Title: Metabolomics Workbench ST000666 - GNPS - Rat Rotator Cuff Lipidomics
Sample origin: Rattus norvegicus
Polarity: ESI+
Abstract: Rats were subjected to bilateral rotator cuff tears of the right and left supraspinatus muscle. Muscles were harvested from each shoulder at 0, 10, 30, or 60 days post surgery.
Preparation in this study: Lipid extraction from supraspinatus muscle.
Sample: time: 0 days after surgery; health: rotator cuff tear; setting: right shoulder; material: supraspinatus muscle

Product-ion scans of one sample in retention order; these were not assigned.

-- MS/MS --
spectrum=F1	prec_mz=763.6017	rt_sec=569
|No.|ProductMz|rel_int|
|:-:|:-:|:-:|
|1|440.3838|16|
|2|465.3920|17|
|3|466.3995|19|
|4|578.5216|19|
|5|659.5065|19|
|6|671.5065|36|
|7|699.5378|42|
|8|739.5687|62|
|9|739.6624|72|
|10|763.6077|100|

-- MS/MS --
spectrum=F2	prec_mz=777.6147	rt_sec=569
|No.|ProductMz|rel_int|
|:-:|:-:|:-:|
|1|184.0739|5|
|2|466.3970|6|
|3|578.5253|9|
|4|659.5090|9|
|5|671.5026|17|
|6|699.5310|11|
|7|739.5694|22|
|8|739.6705|24|
|9|763.6042|56|
|10|777.6191|100|

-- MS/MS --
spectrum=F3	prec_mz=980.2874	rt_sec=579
|No.|ProductMz|rel_int|
|:-:|:-:|:-:|
|1|355.0706|4|
|2|429.0886|7|
|3|503.1071|4|
|4|933.7758|14|
|5|957.7267|4|
|6|957.8249|100|
|7|980.2816|53|

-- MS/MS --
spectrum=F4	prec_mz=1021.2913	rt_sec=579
|No.|ProductMz|rel_int|
|:-:|:-:|:-:|
|1|299.0606|6|
|2|355.0701|7|
|3|429.0880|8|
|4|503.1093|10|
|5|602.5851|4|
|6|933.7709|7|
|7|957.8265|71|
|8|979.8043|8|
|9|980.2795|100|
|10|1021.3061|50|

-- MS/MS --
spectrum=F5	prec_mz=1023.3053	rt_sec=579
|No.|ProductMz|rel_int|
|:-:|:-:|:-:|
|1|59.0625|4|
|2|264.2703|6|
|3|602.5881|9|
|4|957.7645|4|
|5|957.8291|36|
|6|980.2778|53|
|7|1020.8851|74|
|8|1021.3101|59|
|9|1021.6259|4|
|10|1023.3071|100|

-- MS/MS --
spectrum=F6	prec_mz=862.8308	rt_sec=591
|No.|ProductMz|rel_int|
|:-:|:-:|:-:|
|1|519.4404|15|
|2|521.4552|27|
|3|547.4709|17|
|4|551.5018|19|
|5|573.4870|21|
|6|577.5229|18|
|7|601.5182|16|
|8|603.5340|18|
|9|818.7239|36|
|10|862.8345|100|

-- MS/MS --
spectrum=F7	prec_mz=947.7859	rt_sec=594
|No.|ProductMz|rel_int|
|:-:|:-:|:-:|
|1|337.2729|4|
|2|599.5046|31|
|3|601.5097|5|
|4|623.5016|22|
|5|625.5157|7|
|6|647.4995|18|
|7|649.5147|5|
|8|927.7444|9|
|9|944.7696|59|
|10|947.7808|100|

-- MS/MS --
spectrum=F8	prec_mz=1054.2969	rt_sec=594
|No.|ProductMz|rel_int|
|:-:|:-:|:-:|
|1|355.0709|11|
|2|429.0881|6|
|3|503.1072|6|
|4|599.5004|5|
|5|601.5117|5|
|6|625.5093|4|
|7|930.7563|4|
|8|944.7716|12|
|9|947.7783|100|
|10|1054.2964|81|

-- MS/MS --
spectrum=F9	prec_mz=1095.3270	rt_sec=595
|No.|ProductMz|rel_int|
|:-:|:-:|:-:|
|1|299.0613|4|
|2|355.0701|12|
|3|429.0862|4|
|4|503.1090|5|
|5|944.7614|4|
|6|947.7789|38|
|7|1054.2957|100|
|8|1076.9324|4|
|9|1095.3284|34|

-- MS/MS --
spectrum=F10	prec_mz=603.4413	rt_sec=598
|No.|ProductMz|rel_int|
|:-:|:-:|:-:|
|1|95.0870|4|
|2|147.1146|7|
|3|161.1310|4|
|4|163.1463|6|
|5|189.1678|3|
|6|197.0788|30|
|7|197.0904|19|
|8|237.1160|4|
|9|351.3040|3|
|10|603.4411|100|

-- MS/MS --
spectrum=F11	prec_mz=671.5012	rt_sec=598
|No.|ProductMz|rel_int|
|:-:|:-:|:-:|
|1|197.0797|40|
|2|221.1093|3|
|3|265.2519|5|
|4|571.4086|4|
|5|603.4421|57|
|6|603.5350|100|
|7|603.5807|21|
|8|610.0833|4|
|9|653.4975|6|
|10|671.5049|48|

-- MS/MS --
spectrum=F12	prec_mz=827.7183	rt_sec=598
|No.|ProductMz|rel_int|
|:-:|:-:|:-:|
|1|197.0792|6|
|2|571.4694|4|
|3|573.4952|2|
|4|599.5016|3|
|5|603.4393|11|
|6|603.4872|2|
|7|603.5291|24|
|8|671.5097|23|
|9|809.6830|2|
|10|827.7119|100|

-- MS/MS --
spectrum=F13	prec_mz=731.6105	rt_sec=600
|No.|ProductMz|rel_int|
|:-:|:-:|:-:|
|1|184.0724|8|
|2|313.2672|3|
|3|571.4747|18|
|4|573.4885|100|
|5|623.5052|43|
|6|731.5997|11|

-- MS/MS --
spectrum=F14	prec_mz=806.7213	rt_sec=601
|No.|ProductMz|rel_int|
|:-:|:-:|:-:|
|1|184.0721|49|
|2|533.4568|8|
|3|535.4744|7|
|4|547.4720|6|
|5|549.4886|8|
|6|573.4873|16|
|7|577.5200|8|
|8|760.5853|83|
|9|784.5804|100|
|10|806.7236|61|

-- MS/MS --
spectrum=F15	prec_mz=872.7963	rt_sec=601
|No.|ProductMz|rel_int|
|:-:|:-:|:-:|
|1|573.4852|36|
|2|574.4923|64|
|3|575.4984|100|
|4|576.5078|65|
|5|577.5103|71|
|6|597.4890|23|
|7|598.4916|60|
|8|599.4974|81|
|9|853.7303|90|
|10|855.7384|100|

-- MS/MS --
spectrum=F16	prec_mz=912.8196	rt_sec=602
|No.|ProductMz|rel_int|
|:-:|:-:|:-:|
|1|59.0626|11|
|2|597.4879|5|
|3|599.5053|10|
|4|879.7452|100|
|5|893.6885|9|
|6|893.7363|6|

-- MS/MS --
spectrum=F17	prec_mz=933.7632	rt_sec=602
|No.|ProductMz|rel_int|
|:-:|:-:|:-:|
|1|599.5036|4|
|2|879.7486|52|
|3|893.7052|5|
|4|912.7831|100|
|5|933.7697|11|

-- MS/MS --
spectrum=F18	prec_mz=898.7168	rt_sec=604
|No.|ProductMz|rel_int|
|:-:|:-:|:-:|
|1|561.4900|26|
|2|598.4918|22|
|3|599.5016|69|
|4|600.5079|89|
|5|601.5115|100|
|6|602.5233|24|
|7|603.5262|26|
|8|858.7576|19|
|9|863.7434|7|
|10|881.7528|86|

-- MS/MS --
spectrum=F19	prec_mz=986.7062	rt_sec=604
|No.|ProductMz|rel_int|
|:-:|:-:|:-:|
|1|825.6935|3|
|2|901.7282|53|
|3|902.7325|100|
|4|917.7034|79|
|5|986.7037|54|

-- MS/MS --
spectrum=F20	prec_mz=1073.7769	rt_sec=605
|No.|ProductMz|rel_int|
|:-:|:-:|:-:|
|1|195.0349|26|
|2|825.7020|8|
|3|901.7275|100|
|4|902.7320|44|
|5|917.7054|32|
|6|928.7562|4|
|7|952.7481|3|
|8|986.7051|73|
|9|986.8688|4|
|10|1073.7816|25|

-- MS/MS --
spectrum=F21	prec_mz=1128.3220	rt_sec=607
|No.|ProductMz|rel_int|
|:-:|:-:|:-:|
|1|355.0681|10|
|2|429.0881|13|
|3|587.5018|4|
|4|589.5211|12|
|5|601.5218|4|
|6|852.7175|17|
|7|887.7835|84|
|8|917.7661|4|
|9|934.7881|60|
|10|1128.3185|100|

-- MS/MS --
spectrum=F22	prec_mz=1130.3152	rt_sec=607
|No.|ProductMz|rel_int|
|:-:|:-:|:-:|
|1|299.0623|4|
|2|355.0699|18|
|3|429.0886|17|
|4|503.1093|5|
|5|589.5193|5|
|6|852.7120|6|
|7|887.7795|33|
|8|934.7855|27|
|9|1128.3203|81|
|10|1130.3204|100|

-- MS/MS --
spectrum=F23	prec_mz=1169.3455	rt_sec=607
|No.|ProductMz|rel_int|
|:-:|:-:|:-:|
|1|299.0621|4|
|2|355.0692|11|
|3|429.0877|13|
|4|431.0866|5|
|5|887.7850|14|
|6|934.7931|10|
|7|1128.3247|42|
|8|1129.9594|6|
|9|1130.3188|100|
|10|1169.3516|12|

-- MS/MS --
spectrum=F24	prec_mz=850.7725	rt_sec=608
|No.|ProductMz|rel_int|
|:-:|:-:|:-:|
|1|523.4716|17|
|2|547.4706|100|
|3|550.4835|7|
|4|551.4929|7|
|5|552.4933|6|
|6|575.4948|7|
|7|576.4996|10|
|8|577.5067|10|
|9|578.5139|6|
|10|850.7675|91|

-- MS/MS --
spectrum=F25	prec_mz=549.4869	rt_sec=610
|No.|ProductMz|rel_int|
|:-:|:-:|:-:|
|1|163.1104|6|
|2|165.0900|19|
|3|191.1070|4|
|4|195.0357|5|
|5|219.1361|3|
|6|264.2701|4|
|7|265.2725|5|
|8|371.0526|7|
|9|429.3735|100|
|10|549.4874|53|

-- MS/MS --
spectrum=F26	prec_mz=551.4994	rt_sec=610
|No.|ProductMz|rel_int|
|:-:|:-:|:-:|
|1|165.0898|9|
|2|191.1046|4|
|3|219.1348|4|
|4|264.2690|16|
|5|265.2728|13|
|6|371.0587|6|
|7|429.3719|100|
|8|549.4874|98|
|9|549.5396|26|
|10|551.5000|79|

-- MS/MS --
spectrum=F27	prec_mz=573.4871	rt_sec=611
|No.|ProductMz|rel_int|
|:-:|:-:|:-:|
|1|239.2362|2|
|2|261.2197|1|
|3|264.2672|1|
|4|317.2470|1|
|5|429.3738|11|
|6|549.4873|10|
|7|549.5275|1|
|8|549.5560|2|
|9|551.5049|13|
|10|573.4885|100|

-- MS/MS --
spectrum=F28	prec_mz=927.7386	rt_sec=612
|No.|ProductMz|rel_int|
|:-:|:-:|:-:|
|1|589.5218|2|
|2|601.5167|1|
|3|611.5052|1|
|4|613.5168|2|
|5|623.5020|2|
|6|651.5320|1|
|7|893.7620|2|
|8|903.7451|31|
|9|910.7900|16|
|10|927.7449|100|

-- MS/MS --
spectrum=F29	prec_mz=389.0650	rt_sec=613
|No.|ProductMz|rel_int|
|:-:|:-:|:-:|
|1|116.9678|14|
|2|195.0361|100|
|3|371.0543|19|
|4|389.0638|5|

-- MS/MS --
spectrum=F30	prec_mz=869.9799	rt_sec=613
|No.|ProductMz|rel_int|
|:-:|:-:|:-:|
|1|263.2388|4|
|2|561.4891|81|
|3|563.5043|100|
|4|573.4855|10|
|5|575.5054|32|
|6|587.5044|36|
|7|589.5181|9|
|8|601.5206|84|
|9|843.7423|8|
|10|860.7727|55|
